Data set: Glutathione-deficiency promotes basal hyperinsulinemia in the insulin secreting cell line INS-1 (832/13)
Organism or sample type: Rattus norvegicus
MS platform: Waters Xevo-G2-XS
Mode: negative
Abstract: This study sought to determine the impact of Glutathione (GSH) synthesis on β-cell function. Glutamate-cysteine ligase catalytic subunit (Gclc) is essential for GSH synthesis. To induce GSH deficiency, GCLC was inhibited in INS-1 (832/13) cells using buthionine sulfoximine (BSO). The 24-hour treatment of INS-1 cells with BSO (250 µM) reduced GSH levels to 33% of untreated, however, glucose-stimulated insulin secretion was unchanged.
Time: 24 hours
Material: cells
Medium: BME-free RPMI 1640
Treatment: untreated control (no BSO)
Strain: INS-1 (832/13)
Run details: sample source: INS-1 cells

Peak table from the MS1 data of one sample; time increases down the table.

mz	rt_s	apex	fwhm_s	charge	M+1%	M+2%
245.092	288	7.5e3	3	-	-	-
323.044	288	6.9e3	2	-	-	-
128.786	289	5.4e4	2	-	-	-
408.089	289	1.7e4	2	1	26	17
133.050	289	1.2e4	3	-	-	-
130.245	289	9.5e3	2	-	-	-
613.058	289	7.2e3	3	1	24	22
462.031	289	5.2e3	3	1	19	-
430.083	289	2.4e4	3	1	17	-
279.365	289	2.4e4	3	-	-	-
446.057	289	1.1e4	3	-	-	-
597.082	289	1.0e4	3	1	23	12
188.000	289	5.5e3	2	-	-	-
317.043	289	5.1e3	3	1	20	-
581.105	289	6.1e3	3	-	-	-
210.037	290	1.8e4	4	-	-	-
146.045	290	1.6e4	2	1	10	-
297.070	290	3.0e4	2	1	14	-
248.973	290	7.7e3	4	-	-	-
464.169	291	5.6e3	4	-	-	-
404.090	291	5.1e4	1	1	13	10
443.162	291	2.3e4	2	-	-	-
353.133	291	1.7e4	1	-	-	-
141.016	291	1.1e4	3	1	5	-
130.086	291	5.0e4	2	1	7	-
322.070	291	3.4e4	1	-	-	-
552.222	291	3.2e4	1	-	-	-
114.055	291	3.1e4	2	1	6	-
384.086	291	1.5e4	1	-	-	-
292.140	291	1.4e4	2	1	13	-
202.107	291	1.3e4	2	-	-	-
586.205	291	6.9e3	2	-	-	-
568.190	291	5.1e3	2	-	-	-
480.191	291	1.3e4	1	-	-	-
644.265	291	5.8e3	2	-	-	-
538.221	291	5.3e3	2	-	-	-
564.224	292	4.4e4	1	1	23	8
335.068	292	2.9e4	2	1	11	13
541.206	292	2.7e4	2	1	19	8
603.232	292	2.5e4	2	1	26	10
735.257	292	2.4e4	4	1	34	-
1033.310	292	2.2e4	3	1	34	28
305.079	292	1.6e4	2	-	-	-
526.217	292	7.1e3	2	-	-	-
321.053	292	5.6e3	2	-	-	-
560.211	292	5.4e3	2	-	-	-
773.227	292	3.2e4	5	1	25	22
789.204	292	6.8e3	3	1	29	31
513.374	293	9.8e3	3	-	-	-
79.956	293	3.6e4	5	-	-	-
106.979	294	8.5e3	5	-	-	-
177.033	294	7.6e3	4	-	-	-
193.064	294	4.5e4	4	1	8	5
235.077	294	3.6e4	3	-	-	-
475.410	294	5.9e4	3	1	9	1
242.828	294	4.1e4	3	-	-	-
242.624	294	3.8e4	2	-	-	-
475.586	294	2.1e4	2	1	22	-
244.621	294	1.4e4	2	-	-	-
475.693	294	1.2e4	2	-	-	-
243.697	294	9.8e3	2	-	-	-
242.005	295	5.8e4	2	-	-	-
207.079	295	5.7e4	4	1	8	4
181.994	295	3.1e4	2	-	-	-
757.531	296	6.2e4	1	-	-	-
497.795	296	5.9e4	1	-	-	-
499.581	296	2.5e4	1	-	-	-
761.249	296	1.0e4	1	-	-	-
552.220	296	6.2e4	2	-	-	-
1181.345	296	3.2e4	1	-	-	-
295.050	296	2.4e4	2	-	-	-
519.152	296	2.2e4	1	-	-	-
562.117	296	2.0e4	1	-	-	-
601.154	296	1.0e4	1	-	-	-
384.087	296	7.7e3	1	-	-	-
130.085	296	6.7e3	3	-	-	-
855.232	296	5.7e3	1	-	-	-
333.075	296	5.7e3	1	-	-	-
401.300	296	3.6e4	2	-	-	-
341.077	296	1.6e4	1	-	-	-
257.057	296	9.8e3	3	-	-	-
297.046	296	8.1e3	2	-	-	-
683.156	296	8.1e3	2	-	-	-
765.160	296	6.7e3	1	-	-	-
849.154	296	5.6e3	1	-	-	-
483.323	297	5.3e4	2	-	-	-
826.191	297	4.3e4	1	-	-	-
1013.150	297	1.9e4	1	-	-	-
1095.163	297	1.8e4	1	-	-	-
505.081	297	1.8e4	2	-	-	-
587.083	297	1.7e4	2	1	16	-
931.149	297	1.5e4	2	-	-	-
423.079	297	1.4e4	2	-	-	-
201.024	297	5.7e3	6	-	-	-
847.167	297	5.3e3	1	-	-	-
835.074	297	4.5e4	2	1	20	-
1071.199	297	4.4e4	1	-	-	-
565.344	297	4.1e4	1	-	-	-
753.072	297	2.8e4	2	1	22	-
1153.204	297	1.9e4	2	-	-	-
1177.166	297	1.4e4	1	-	-	-
647.364	297	1.3e4	1	-	-	-
669.091	297	1.2e4	2	-	-	-
671.068	297	9.4e3	2	-	-	-
1081.088	297	5.3e4	2	1	29	-
999.082	297	5.1e4	2	1	26	-
917.080	297	4.8e4	2	1	19	-
1163.090	297	4.7e4	2	1	31	-
751.088	297	6.5e3	3	-	-	-
729.388	297	5.6e3	1	-	-	-
1187.054	297	5.2e3	2	-	-	-
1076.960	298	1.4e4	4	1	24	-
628.964	298	1.2e4	6	-	-	-
994.958	298	8.4e3	4	1	27	-
495.002	298	6.9e3	6	-	-	-
412.998	298	5.2e3	8	-	-	-
1057.129	298	7.0e4	3	-	-	-
642.980	298	5.2e4	8	1	14	-
874.975	298	3.2e4	10	-	-	-
792.971	298	2.9e4	8	-	-	-
560.976	298	2.3e4	9	1	11	-
374.142	298	1.7e4	4	1	17	-
1158.964	298	1.4e4	5	1	30	-
860.965	298	8.3e3	6	-	-	-
778.959	298	6.6e3	2	-	-	-
620.148	298	5.6e3	4	-	-	-
1139.130	298	4.8e4	3	1	31	14
1090.976	298	2.4e4	8	-	-	-
710.968	298	2.0e4	9	1	22	-
1008.975	298	1.6e4	8	1	31	23
456.145	298	9.4e3	3	-	-	-
577.004	298	9.4e3	11	-	-	-
1024.975	298	8.7e3	10	-	-	-
1059.132	298	8.4e3	5	1	27	-
538.146	298	6.2e3	4	-	-	-
478.974	298	5.6e3	4	-	-	-
807.991	299	1.8e4	9	-	-	-
263.010	299	8.3e3	3	-	-	-
971.999	299	2.9e4	20	-	-	-
472.039	299	8.9e3	2	-	-	-
223.170	299	5.1e4	20	-	-	-
59.014	299	1.9e4	23	-	-	-
225.025	299	1.2e4	3	-	-	-
223.289	299	9.3e3	13	-	-	-
1001.997	299	5.1e3	3	-	-	-
455.228	300	3.9e4	12	-	-	-
889.993	300	2.5e4	10	-	-	-
905.008	300	2.0e4	17	-	-	-
1121.980	300	7.1e3	2	-	-	-
808.991	300	5.9e3	6	-	-	-
1038.984	300	3.9e4	12	1	22	-
956.980	300	3.9e4	10	1	18	-
672.998	300	3.1e4	2	-	-	-
375.013	300	1.7e4	20	-	-	-
1106.971	300	8.0e3	12	-	-	-
957.981	300	7.5e3	6	-	-	-
526.983	300	6.8e3	14	-	-	-
1188.983	300	6.6e3	3	-	-	-
1004.984	300	6.5e3	3	-	-	-
362.980	300	5.4e3	20	-	-	-
1120.989	300	2.9e4	14	1	26	-
1168.991	300	9.6e3	13	-	-	-
1188.970	300	6.2e3	9	-	-	-
444.983	300	5.2e3	22	-	-	-
1137.006	301	1.1e4	18	-	-	-
210.008	301	8.3e3	18	-	-	-
1108.019	301	5.2e3	5	-	-	-
1101.006	302	1.8e4	4	-	-	-
1136.006	302	2.8e4	19	-	-	-
1019.002	302	1.8e4	8	-	-	-
944.006	302	6.6e3	6	-	-	-
1004.989	302	6.4e3	13	-	-	-
862.006	302	6.0e3	4	-	-	-
1026.016	302	5.9e3	6	-	-	-
263.010	302	5.9e3	2	-	-	-
224.021	303	6.9e4	13	1	23	-
1069.018	303	2.8e4	16	-	-	-
854.994	303	1.2e4	13	-	-	-
534.011	303	7.7e3	5	-	-	-
388.226	303	4.6e4	18	-	-	-
388.389	303	1.7e4	18	-	-	-
306.202	303	1.5e4	19	-	-	-
1179.030	304	6.9e4	16	-	-	-
590.993	304	6.0e4	5	-	-	-
754.994	304	4.5e4	2	-	-	-
836.998	304	3.6e4	6	1	21	-
919.004	304	3.6e4	5	1	26	-
783.309	304	3.5e4	14	-	-	-
1001.005	304	2.6e4	11	1	34	-
1083.009	304	2.2e4	11	1	30	-
1165.012	304	2.1e4	12	1	36	-
619.477	304	2.0e4	9	-	-	-
701.506	304	1.8e4	9	-	-	-
194.988	304	1.4e4	14	-	-	-
537.436	304	1.2e4	9	-	-	-
293.011	304	1.1e4	21	-	-	-
608.986	304	8.4e3	16	-	-	-
1040.984	304	7.2e3	9	-	-	-
206.002	304	6.8e3	4	-	-	-
675.015	304	6.7e3	6	-	-	-
